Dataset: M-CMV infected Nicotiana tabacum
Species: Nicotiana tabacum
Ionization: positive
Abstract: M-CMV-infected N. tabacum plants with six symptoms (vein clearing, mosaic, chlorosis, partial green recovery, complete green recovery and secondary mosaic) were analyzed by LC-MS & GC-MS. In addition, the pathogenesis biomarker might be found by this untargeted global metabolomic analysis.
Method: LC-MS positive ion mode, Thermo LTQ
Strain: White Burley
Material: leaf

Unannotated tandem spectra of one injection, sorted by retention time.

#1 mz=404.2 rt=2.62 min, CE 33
- >40%: 225.0
- 10-40%: 207.1
- <10%: 175.0, 180.1, 386.6

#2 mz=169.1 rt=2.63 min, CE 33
- >40%: 151.1

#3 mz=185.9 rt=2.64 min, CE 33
- >40%: 110.0, 167.1
- 10-40%: 168.0, 168.9
- <10%: 111.0, 138.1, 139.0, 140.0, 149.1, 150.1, 151.2, 153.8, 157.0, 158.0, 170.0

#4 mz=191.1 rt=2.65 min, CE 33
- >40%: 173.1
- 10-40%: 130.1, 161.1, 172.0, 174.1
- <10%: 58.9, 100.0, 107.0, 108.7, 115.0, 118.8, 121.2, 122.2, 131.1, 141.2, 145.0, 146.2, 147.2, 148.1, 149.1, 152.0, 155.2, 159.1, 160.1, 162.2, 163.3, 179.1, 191.0

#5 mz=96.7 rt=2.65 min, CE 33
- >40%: 96.8
- <10%: 68.1

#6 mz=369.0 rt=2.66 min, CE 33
- >40%: 184.9
- <10%: 110.0

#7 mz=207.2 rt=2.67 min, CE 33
- >40%: 190.1
- 10-40%: 161.9, 188.1, 189.2
- <10%: 88.9, 95.1, 105.1, 122.2, 122.9, 127.1, 130.1, 132.7, 135.0, 143.2, 151.2, 171.0, 174.9, 184.1, 198.4

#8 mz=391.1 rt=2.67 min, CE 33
- >40%: 207.1
- <10%: 149.0, 206.1

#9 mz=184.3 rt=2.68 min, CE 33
- >40%: 109.8
- 10-40%: 108.9, 167.0
- <10%: 138.9, 156.2, 157.0, 166.0

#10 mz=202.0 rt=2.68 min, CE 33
- >40%: 183.0, 184.1, 184.9
- 10-40%: 168.9
- <10%: 84.9, 87.9, 102.0, 111.0, 113.0, 129.0, 141.0, 142.0, 145.0, 155.1, 156.1, 157.1, 158.2, 159.1, 165.1, 166.1, 166.9, 170.0, 171.0, 172.2, 173.1, 174.3, 175.2, 187.2

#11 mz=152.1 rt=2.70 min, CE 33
- >40%: 95.9, 152.1
- 10-40%: 123.0, 135.0
- <10%: 97.0, 107.0, 109.0, 109.9, 124.1, 125.0, 131.1, 132.0, 133.0, 134.0, 136.0

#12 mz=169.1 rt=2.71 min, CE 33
- >40%: 151.1
- 10-40%: 150.1
- <10%: 137.0, 141.1, 152.1

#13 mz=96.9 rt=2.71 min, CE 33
- >40%: 95.9, 96.9

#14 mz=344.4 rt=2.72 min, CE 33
- >40%: 327.2

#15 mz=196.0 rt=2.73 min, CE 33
- >40%: 163.8
- <10%: 167.1, 177.0, 178.0, 179.1, 181.6

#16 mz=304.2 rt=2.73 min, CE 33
- >40%: 286.9
- 10-40%: 199.0, 286.2
- <10%: 111.1, 270.9, 272.1, 285.3

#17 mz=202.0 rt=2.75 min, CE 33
- >40%: 156.1
- 10-40%: 155.1
- <10%: 154.0, 184.0, 185.0

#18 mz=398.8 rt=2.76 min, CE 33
- >40%: 200.0
- 10-40%: 154.2
- <10%: 153.5, 183.1, 286.2

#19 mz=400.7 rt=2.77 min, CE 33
- >40%: 200.0, 201.0
- 10-40%: 154.0, 155.0
- <10%: 202.1, 286.1, 288.2, 302.4, 303.3, 381.2

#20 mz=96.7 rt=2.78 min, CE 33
- >40%: 96.9
- <10%: 54.8

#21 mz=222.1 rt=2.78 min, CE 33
- >40%: 204.1
- <10%: 84.0, 121.1, 135.2, 151.0, 159.1, 161.1, 163.2, 165.2, 175.1, 177.3, 178.1, 186.9, 189.3, 189.9, 203.0, 205.2, 206.3, 207.0

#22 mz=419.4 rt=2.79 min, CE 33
- >40%: 317.2
- 10-40%: 318.3

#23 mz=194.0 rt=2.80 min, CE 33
- >40%: 176.9
- <10%: 130.8, 161.9

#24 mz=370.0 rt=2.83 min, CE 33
- >40%: 335.1
- <10%: 159.1, 177.1, 352.3, 352.9

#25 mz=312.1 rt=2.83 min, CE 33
- >40%: 294.9
- <10%: 132.9, 144.9, 163.0, 259.0, 293.4

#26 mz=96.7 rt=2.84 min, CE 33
- >40%: 95.9, 97.0

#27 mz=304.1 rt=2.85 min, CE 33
- >40%: 286.9
- 10-40%: 199.1, 286.3
- <10%: 111.0, 171.1, 172.0, 201.1, 202.1, 243.1, 244.1, 257.3, 258.2, 269.2, 271.2, 272.2, 285.2

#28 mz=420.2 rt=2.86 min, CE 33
- >40%: 259.0, 295.1
- 10-40%: 144.9, 205.0, 217.0, 240.9, 253.1, 270.9, 276.8
- <10%: 127.0, 129.0, 133.0, 149.9, 157.1, 161.0, 163.0, 171.2, 175.1, 187.1, 199.1, 222.9, 235.1, 270.0, 288.1, 385.0, 403.0

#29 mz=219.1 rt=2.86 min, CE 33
- >40%: 202.0
- <10%: 71.9, 131.0, 183.1, 200.9, 203.1

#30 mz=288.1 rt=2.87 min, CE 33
- >40%: 253.0, 270.9
- 10-40%: 235.2, 252.3, 270.3
- <10%: 84.0, 96.9, 149.1, 157.1, 160.4, 161.0, 162.7, 171.1, 175.1, 180.1, 199.2, 217.1, 234.6, 255.3, 256.2, 269.4
